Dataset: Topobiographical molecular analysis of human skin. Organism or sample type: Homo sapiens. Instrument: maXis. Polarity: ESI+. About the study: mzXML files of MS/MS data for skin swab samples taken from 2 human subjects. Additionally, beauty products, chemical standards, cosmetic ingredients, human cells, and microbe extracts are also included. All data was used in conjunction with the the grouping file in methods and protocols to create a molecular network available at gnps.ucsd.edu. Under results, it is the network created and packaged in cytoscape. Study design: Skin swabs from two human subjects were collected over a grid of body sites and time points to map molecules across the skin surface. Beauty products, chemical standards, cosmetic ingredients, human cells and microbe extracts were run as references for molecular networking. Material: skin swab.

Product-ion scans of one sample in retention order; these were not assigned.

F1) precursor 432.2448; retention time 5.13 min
-----
119.086 Th, 999
415.211 Th, 681
107.085 Th, 373
135.079 Th, 335
282.140 Th, 277
416.218 Th, 266
281.139 Th, 245
117.068 Th, 162
104.063 Th, 159
129.053 Th, 138
120.090 Th, 135
254.252 Th, 128
277.104 Th, 124
432.242 Th, 100
215.115 Th, 97
276.070 Th, 83
295.155 Th, 83
103.054 Th, 80
133.106 Th, 80
152.079 Th, 80
312.249 Th, 80
418.116 Th, 80
91.054 Th, 76
127.079 Th, 76
207.099 Th, 76
113.062 Th, 73
161.089 Th, 73
167.068 Th, 73
135.119 Th, 69
151.075 Th, 69
155.110 Th, 69
223.131 Th, 69
255.124 Th, 69
256.065 Th, 69
359.175 Th, 69
430.322 Th, 69
-----

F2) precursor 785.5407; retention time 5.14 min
-----
268.264 Th, 999
371.328 Th, 589
372.330 Th, 142
269.267 Th, 138
373.334 Th, 43
-----

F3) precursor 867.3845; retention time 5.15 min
-----
453.167 Th, 999
454.168 Th, 272
455.168 Th, 113
437.193 Th, 77
269.275 Th, 70
268.261 Th, 66
543.328 Th, 42
185.086 Th, 39
451.322 Th, 37
456.179 Th, 35
378.710 Th, 33
120.085 Th, 32
149.025 Th, 32
-----

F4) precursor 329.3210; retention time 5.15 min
-----
268.263 Th, 999
329.318 Th, 700
269.266 Th, 216
98.986 Th, 38
297.089 Th, 37
205.059 Th, 36
267.214 Th, 36
177.164 Th, 33
261.052 Th, 33
105.032 Th, 31
143.033 Th, 31
-----

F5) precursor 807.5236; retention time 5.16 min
-----
393.310 Th, 999
335.303 Th, 195
394.313 Th, 193
268.265 Th, 164
437.195 Th, 154
438.194 Th, 72
291.249 Th, 70
336.302 Th, 69
395.313 Th, 66
391.247 Th, 63
290.246 Th, 53
107.085 Th, 50
390.301 Th, 46
409.277 Th, 37
415.206 Th, 37
135.084 Th, 34
109.067 Th, 33
468.258 Th, 33
245.135 Th, 32
643.082 Th, 32
718.856 Th, 32
119.087 Th, 30
-----

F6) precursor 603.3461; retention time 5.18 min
-----
415.234 Th, 999
227.128 Th, 635
585.324 Th, 521
567.314 Th, 495
397.222 Th, 420
416.235 Th, 242
586.331 Th, 190
398.227 Th, 153
568.316 Th, 140
549.304 Th, 131
228.131 Th, 125
125.096 Th, 111
97.101 Th, 94
245.139 Th, 88
379.210 Th, 79
189.113 Th, 67
569.323 Th, 67
417.239 Th, 59
107.081 Th, 58
399.233 Th, 58
587.323 Th, 58
153.087 Th, 49
171.101 Th, 48
229.134 Th, 47
601.249 Th, 44
561.312 Th, 40
99.045 Th, 33
429.255 Th, 33
109.101 Th, 32
427.675 Th, 32
601.299 Th, 32
105.074 Th, 31
493.172 Th, 31
-----

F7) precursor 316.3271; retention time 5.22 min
-----
280.239 Th, 999
281.212 Th, 877
105.034 Th, 795
149.061 Th, 693
165.164 Th, 612
279.231 Th, 571
187.150 Th, 551
136.932 Th, 530
261.217 Th, 530
206.110 Th, 510
297.250 Th, 510
161.134 Th, 489
246.148 Th, 489
222.126 Th, 469
243.215 Th, 469
282.205 Th, 469
147.114 Th, 449
167.109 Th, 449
223.164 Th, 449
242.054 Th, 449
288.269 Th, 449
159.119 Th, 428
163.084 Th, 428
299.179 Th, 428
125.095 Th, 408
164.075 Th, 408
181.115 Th, 408
267.149 Th, 408
283.185 Th, 408
296.219 Th, 408
109.100 Th, 388
119.085 Th, 388
141.130 Th, 388
175.151 Th, 388
233.094 Th, 388
299.220 Th, 388
-----

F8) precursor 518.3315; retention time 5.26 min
-----
184.074 Th, 999
518.326 Th, 713
124.999 Th, 117
185.074 Th, 96
138.133 Th, 73
500.323 Th, 73
310.152 Th, 70
241.164 Th, 68
221.140 Th, 65
199.115 Th, 62
325.100 Th, 60
498.516 Th, 60
109.104 Th, 57
296.229 Th, 55
152.086 Th, 52
421.265 Th, 52
105.070 Th, 49
139.076 Th, 49
183.998 Th, 49
206.116 Th, 49
209.144 Th, 49
267.155 Th, 49
425.084 Th, 49
443.282 Th, 49
457.250 Th, 49
467.325 Th, 49
481.271 Th, 49
515.301 Th, 49
515.245 Th, 42
503.289 Th, 36
-----

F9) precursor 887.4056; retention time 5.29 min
-----
393.228 Th, 999
704.821 Th, 999
125.059 Th, 930
240.167 Th, 861
415.170 Th, 861
245.150 Th, 827
307.186 Th, 827
354.065 Th, 827
549.929 Th, 827
687.417 Th, 827
187.153 Th, 793
307.064 Th, 793
401.280 Th, 793
402.285 Th, 793
411.266 Th, 793
738.607 Th, 793
885.546 Th, 793
232.111 Th, 758
239.085 Th, 758
291.054 Th, 758
358.813 Th, 758
493.110 Th, 758
601.108 Th, 758
189.163 Th, 723
265.164 Th, 723
555.229 Th, 723
331.197 Th, 689
387.274 Th, 689
413.090 Th, 689
145.083 Th, 655
237.066 Th, 655
238.080 Th, 655
368.176 Th, 655
472.298 Th, 655
613.971 Th, 655
155.075 Th, 586
-----

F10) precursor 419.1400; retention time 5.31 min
-----
328.056 Th, 999
417.263 Th, 605
417.224 Th, 535
207.107 Th, 394
331.050 Th, 394
109.102 Th, 380
363.082 Th, 352
305.148 Th, 338
227.066 Th, 324
231.984 Th, 324
313.191 Th, 324
149.025 Th, 310
195.121 Th, 310
223.097 Th, 310
264.070 Th, 310
265.183 Th, 310
274.052 Th, 310
339.033 Th, 310
346.067 Th, 310
134.083 Th, 296
236.096 Th, 296
305.106 Th, 296
335.211 Th, 296
375.102 Th, 296
144.101 Th, 281
167.104 Th, 281
169.014 Th, 281
210.083 Th, 281
217.056 Th, 281
246.117 Th, 281
275.049 Th, 281
287.163 Th, 281
312.948 Th, 281
327.056 Th, 281
358.085 Th, 281
148.979 Th, 267
-----

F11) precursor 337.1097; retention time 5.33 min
-----
337.105 Th, 999
335.216 Th, 180
335.173 Th, 23
287.153 Th, 18
209.093 Th, 17
269.073 Th, 16
281.138 Th, 16
100.932 Th, 15
121.100 Th, 15
115.043 Th, 15
295.135 Th, 15
335.151 Th, 15
250.191 Th, 14
154.049 Th, 13
263.086 Th, 13
319.187 Th, 13
107.083 Th, 13
109.098 Th, 13
111.115 Th, 13
200.070 Th, 13
222.962 Th, 13
266.026 Th, 13
295.023 Th, 13
335.163 Th, 11
317.169 Th, 10
-----

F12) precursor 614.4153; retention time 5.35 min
-----
282.280 Th, 999
300.290 Th, 698
301.292 Th, 250
283.285 Th, 197
149.059 Th, 159
337.100 Th, 152
252.267 Th, 108
109.065 Th, 92
334.094 Th, 89
107.083 Th, 86
456.192 Th, 82
184.205 Th, 79
265.189 Th, 76
207.125 Th, 73
265.147 Th, 73
595.302 Th, 73
142.008 Th, 70
251.135 Th, 70
302.127 Th, 70
347.230 Th, 70
454.707 Th, 70
177.132 Th, 67
191.040 Th, 67
253.284 Th, 67
292.899 Th, 67
521.275 Th, 67
131.089 Th, 63
189.073 Th, 63
197.053 Th, 63
304.901 Th, 63
455.220 Th, 63
457.726 Th, 63
211.199 Th, 60
212.203 Th, 60
222.149 Th, 60
242.159 Th, 60
-----
